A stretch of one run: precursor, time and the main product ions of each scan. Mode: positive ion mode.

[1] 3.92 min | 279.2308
98.976   100.0
159.032   70.2
149.023   60.3
158.997   57.4
201.045   43.7
219.090   20.1
219.056   18.2
279.230   13.4
205.086   6.6
219.018   5.5
173.051   5.3
88.114   4.3
171.036   3.2
121.029   2.9

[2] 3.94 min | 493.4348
102.128   100.0
476.296   30.1
103.131   27.1
101.115   14.4
100.114   11.3
103.086   10.8
364.176   10.7
420.246   9.7
59.062   6.3
307.114   6.2
435.239   5.0
415.324   4.4
420.225   4.1
433.150   3.9

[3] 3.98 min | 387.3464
369.338   100.0
327.077   52.1
173.128   30.2
85.063   28.3
327.062   28.0
237.218   13.6
59.062   12.8
339.328   12.2
88.115   10.4
215.144   9.7
215.021   6.5
370.166   4.3
57.071   3.3
100.114   3.3

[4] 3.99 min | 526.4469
88.113   100.0
327.201   40.4
491.435   39.7
473.433   21.5
509.376   16.4
491.365   16.1
341.182   14.9
133.088   14.9
413.271   14.7
509.402   11.4
509.424   8.2
103.038   7.4
189.165   6.6
136.068   5.6

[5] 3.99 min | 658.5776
598.420   100.0
658.573   60.4
100.114   15.0
473.256   11.2
268.193   9.6
318.188   8.7
598.387   7.8
620.402   6.1
319.204   6.1
317.173   5.1
641.333   4.1
623.498   4.1
599.422   4.0
597.429   4.0

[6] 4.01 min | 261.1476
98.976   100.0
160.035   41.9
200.022   31.5
159.028   28.1
141.007   26.4
99.976   22.7
201.067   20.4
140.004   15.4
158.983   14.5
220.051   12.8
219.056   12.8
159.073   10.9
54.985   8.6
201.022   8.2

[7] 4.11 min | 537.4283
537.425   100.0
59.063   9.8
282.051   5.7
477.339   5.5
477.321   2.4
281.049   1.9
385.304   1.8
59.082   1.7
535.729   1.6
477.231   1.5
438.252   1.4
433.296   1.4
147.066   1.1
477.310   1.0

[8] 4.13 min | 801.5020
801.493   100.0
783.566   63.7
184.073   10.7
741.540   7.3
74.099   5.7
59.067   4.2
393.294   3.8
741.368   3.8
782.566   3.5
741.423   3.3
741.257   1.7
702.381   1.7
185.077   1.6
101.110   1.6

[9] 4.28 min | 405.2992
149.025   100.0
71.088   38.6
127.147   26.6
241.032   26.2
275.163   26.1
322.213   25.1
57.073   20.9
113.136   14.9
261.143   11.3
85.103   10.9
167.034   10.2
238.918   8.1
322.240   6.3
179.086   4.7

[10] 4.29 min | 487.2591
487.259   100.0
353.188   32.2
323.182   17.3
171.120   13.1
353.176   9.6
338.984   7.8
426.896   7.0
427.344   5.3
147.076   5.2
215.082   5.0
426.937   3.5
83.051   3.4
123.040   2.8
88.110   1.6

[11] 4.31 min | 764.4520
764.451   100.0
617.175   18.6
665.349   17.6
531.281   5.2
579.537   4.9
411.175   4.2
616.179   4.2
704.364   3.5
545.249   3.4
279.127   3.2
429.197   2.5
531.254   2.3
119.084   2.3
237.166   2.1

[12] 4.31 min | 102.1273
102.130   100.0
60.048   55.8
60.084   16.8
58.068   9.4
74.099   5.6
72.082   1.9

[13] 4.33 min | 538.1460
281.052   100.0
223.061   97.2
538.151   83.1
521.113   53.5
207.027   45.8
299.062   23.7
297.083   17.5
503.105   8.8
397.361   2.6

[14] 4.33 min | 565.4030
565.405   100.0
427.292   10.2
361.276   7.2
283.207   7.0
547.392   5.5
507.349   5.3
209.128   5.1
145.105   4.3
173.131   3.7
374.269   3.6
211.146   3.4
119.085   3.1
159.080   3.0
157.097   3.0

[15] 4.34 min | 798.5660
780.550   100.0
798.557   78.6
184.072   18.5
739.467   8.6
391.291   7.5
780.619   3.5
614.476   3.3
615.483   3.1

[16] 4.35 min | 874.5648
874.577   100.0
812.505   13.3
184.072   2.2
856.558   2.1
856.601   1.1
184.078   1.0

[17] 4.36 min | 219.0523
98.976   100.0
159.032   31.2
158.995   17.2
203.143   6.9
54.988   4.5
71.953   2.6

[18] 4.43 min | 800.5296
782.564   100.0
184.072   16.7

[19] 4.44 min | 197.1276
197.126   100.0
155.082   46.9
113.036   37.9
155.979   15.7
155.062   15.6
152.930   15.5
141.091   14.9
71.941   14.2
155.969   10.5
114.955   4.5

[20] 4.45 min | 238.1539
238.156   100.0
84.083   14.6
196.140   10.4
196.103   8.1
87.046   6.6
196.932   5.7
154.100   5.5
179.082   5.4
221.148   5.0
179.112   4.1
112.047   3.2
196.149   2.8
154.059   2.5
137.040   2.4

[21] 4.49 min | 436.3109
419.164   100.0
391.286   47.2
149.022   43.5
376.286   14.3
419.313   11.3
167.033   7.7
418.174   5.2
279.158   5.0
261.153   4.7
271.979   3.6
335.179   2.7
231.005   2.3
213.939   2.2

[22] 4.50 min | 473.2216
417.159   100.0
473.222   43.6
147.020   13.4
361.097   13.0
305.033   6.3
229.002   5.3
165.031   5.3
147.117   4.1
210.991   3.8
159.019   2.2
117.009   2.1

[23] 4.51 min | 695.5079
695.505   100.0
636.433   26.3
512.442   19.3
580.537   17.8
74.097   2.4
86.094   0.9
678.435   0.8
660.443   0.8
59.061   0.6

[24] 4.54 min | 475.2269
419.166   100.0
475.225   71.7
418.164   28.5
417.161   10.6
363.104   9.0
147.021   7.6
362.101   6.0
148.023   3.4
335.175   3.2
307.042   3.0
149.027   2.9
361.096   2.6
229.000   2.5
279.115   2.4

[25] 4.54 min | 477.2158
417.159   100.0
335.177   63.0
361.097   46.5
279.114   34.5
271.206   22.2
223.051   19.2
305.034   18.4
215.143   13.4
477.218   6.7
243.173   5.0
213.163   5.0
159.079   3.4
193.041   3.1
205.042   2.7

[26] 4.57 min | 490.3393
473.317   100.0
361.194   52.4
417.256   31.6
100.114   20.7
305.132   18.0
249.067   7.2
473.140   2.9

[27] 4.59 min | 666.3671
621.310   100.0
666.368   83.0
509.185   12.4
565.248   9.5
453.123   2.9
433.155   2.6
335.178   2.4

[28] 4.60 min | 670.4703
670.470   100.0
625.326   42.9
629.327   33.2
625.402   16.9
640.299   7.9
505.350   7.3
653.333   6.8
621.318   5.9
617.535   5.8
625.367   5.1
119.084   4.0
385.296   3.7
505.365   3.5
635.469   3.0

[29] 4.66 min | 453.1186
453.123   100.0
223.053   21.4
397.058   16.6
205.041   3.2
241.063   3.0
239.046   2.4
187.033   2.2
129.012   1.8
141.069   1.8
195.055   1.8
175.015   1.6
279.116   1.4
159.081   1.4
143.083   0.9

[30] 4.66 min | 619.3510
431.134   100.0
335.177   44.1
509.183   18.1
279.110   13.4
184.072   10.9

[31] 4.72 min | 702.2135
702.214   100.0
355.070   60.1
371.101   56.2
429.089   40.4
445.120   35.4
341.018   28.7
281.051   16.8
223.063   13.8
267.000   13.1
667.173   13.0
297.083   8.9
644.298   8.7
643.293   5.3
207.032   5.1

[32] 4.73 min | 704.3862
644.295   100.0
431.087   17.3
357.071   17.2
447.119   16.8
373.100   16.7
371.102   14.5
355.071   14.4
643.292   10.5
356.071   9.9
372.102   8.9
669.178   8.8
343.016   8.4
341.018   7.3
445.123   7.1

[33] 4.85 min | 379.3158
379.319   100.0
214.955   26.0
280.093   11.3
258.948   8.8
279.095   8.7
296.195   7.6
296.158   6.8
256.999   4.3
319.003   4.3
258.973   4.1
275.012   4.0
196.945   3.4
256.962   3.2
236.138   2.9

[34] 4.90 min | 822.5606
822.561   100.0
804.550   42.6
184.073   11.5
763.490   2.4
639.495   2.2

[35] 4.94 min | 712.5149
712.520   100.0
88.115   14.4
621.305   10.9
184.085   3.4
88.079   2.9

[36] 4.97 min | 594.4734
594.480   100.0
549.313   49.2
100.112   26.5
437.182   20.9
577.473   20.4
399.284   19.0
493.245   13.9
184.071   10.2
499.099   10.1
456.994   9.1
457.018   8.6
534.390   5.2
487.049   5.0
477.395   4.9

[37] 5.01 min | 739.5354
739.532   100.0
680.457   27.7
556.466   12.8
697.544   6.4
697.514   3.2
681.519   2.6
681.555   2.1
88.110   1.9
515.468   1.8
679.353   1.6
184.076   1.4
698.518   1.1
616.391   1.0

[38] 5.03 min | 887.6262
857.464   100.0
698.541   90.2
699.526   86.0
88.113   70.2
811.588   68.3
802.501   55.3
713.481   54.3
825.418   49.1
697.505   45.1
697.516   45.1
455.305   41.6
842.447   28.3
827.480   28.1
639.451   24.7

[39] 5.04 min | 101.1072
101.110   100.0
59.064   31.4
84.090   21.3
56.060   16.6
55.056   11.6
60.050   2.4
53.039   1.3

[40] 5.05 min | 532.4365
532.435   100.0
100.113   59.2
515.412   7.5
515.369   6.1
83.088   5.4
515.353   2.1
88.113   1.3
403.231   1.3

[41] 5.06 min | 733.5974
675.544   100.0
184.073   27.1
733.598   16.1

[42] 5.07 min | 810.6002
810.593   100.0
752.523   79.5
792.585   32.4
184.073   28.8
750.467   9.6
792.547   2.9
750.505   1.7

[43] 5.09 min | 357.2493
357.249   100.0
162.946   25.4
236.238   19.1
348.236   9.2
118.922   8.1
255.966   6.3
79.051   5.3
121.105   4.3
340.173   3.6
86.096   3.5
222.029   2.9

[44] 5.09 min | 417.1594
417.163   100.0
357.249   61.2
361.099   28.1
348.747   13.8
147.119   10.7
236.241   9.1
386.783   8.7
348.245   8.3
184.069   8.0
229.018   6.7
279.117   2.5

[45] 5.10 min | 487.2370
417.164   100.0
487.243   22.6
147.021   7.0
361.088   6.0
165.033   5.4

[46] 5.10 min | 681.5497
681.551   100.0
622.474   33.7
498.486   16.2
621.307   11.4
509.177   2.3
492.481   1.9
468.482   1.9
474.467   1.5
565.243   1.2
59.063   0.8
679.399   0.7

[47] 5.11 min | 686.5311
675.543   100.0
686.530   66.8
638.452   65.2
184.073   49.5
514.459   28.6
656.978   4.7
645.295   4.6
474.474   4.3
668.518   2.8
545.463   2.5
474.457   2.4
86.097   2.4

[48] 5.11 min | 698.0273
638.449   100.0
514.459   68.8
639.456   28.1
515.462   18.3
698.026   16.0
146.983   3.2
474.467   2.6
695.296   2.5
638.107   2.0

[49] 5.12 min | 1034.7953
697.524   100.0
1034.797   46.5
638.448   19.6
514.462   5.0
698.512   3.3

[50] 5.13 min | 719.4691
219.173   100.0
702.451   76.6
719.473   52.9
184.072   24.4
616.410   19.3
496.280   15.7
616.378   4.2
203.141   2.9
617.186   2.8
646.401   2.7
659.338   2.3
614.180   2.2
702.490   2.0

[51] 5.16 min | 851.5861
851.596   100.0
833.589   93.2
184.073   18.3
792.513   3.0
697.537   2.7
185.077   2.5

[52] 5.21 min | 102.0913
60.047   100.0
102.093   63.6
60.083   19.0
58.068   13.3
74.098   8.7
72.083   3.1
84.084   2.2

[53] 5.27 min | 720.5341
621.348   100.0
720.532   41.5
518.495   3.2
500.484   2.8
690.998   2.7
100.113   2.0

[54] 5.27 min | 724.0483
664.466   100.0
540.475   83.8
665.471   53.6
541.478   37.2
724.043   25.2
500.486   2.9
518.486   2.7
146.981   2.6
501.493   2.1

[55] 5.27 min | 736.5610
678.511   100.0
184.075   25.3
621.351   6.7
701.558   3.7
618.195   3.5
116.105   2.9
724.576   2.3
124.995   2.2
617.183   2.1

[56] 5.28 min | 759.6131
701.558   100.0
184.073   26.3

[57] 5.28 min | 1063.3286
1063.318   100.0
701.560   49.1
723.542   41.3
724.543   28.4
702.560   25.5
664.469   13.4
184.073   8.8
725.554   8.0
702.588   4.3
700.481   3.7
665.463   2.8
500.476   2.1
701.498   2.0
700.509   1.5

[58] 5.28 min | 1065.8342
723.537   100.0
1065.827   65.5
707.561   32.2
675.430   21.9
724.556   17.6
664.481   11.4
540.461   10.8
1030.663   10.2
648.470   8.1
648.502   6.5
1048.673   5.5
886.624   5.0
544.516   3.9
524.496   3.9

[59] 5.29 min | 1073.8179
723.542   100.0
1073.813   78.1
664.467   15.6
540.477   4.4
724.542   2.1

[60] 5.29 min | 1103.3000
723.546   100.0
1103.298   74.8
724.555   29.7
664.470   24.1
1071.815   11.1
665.451   10.9
723.501   6.9
707.557   6.8
701.563   6.7
540.454   3.9
540.487   3.9
725.507   2.3

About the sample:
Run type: pooled QC
Method: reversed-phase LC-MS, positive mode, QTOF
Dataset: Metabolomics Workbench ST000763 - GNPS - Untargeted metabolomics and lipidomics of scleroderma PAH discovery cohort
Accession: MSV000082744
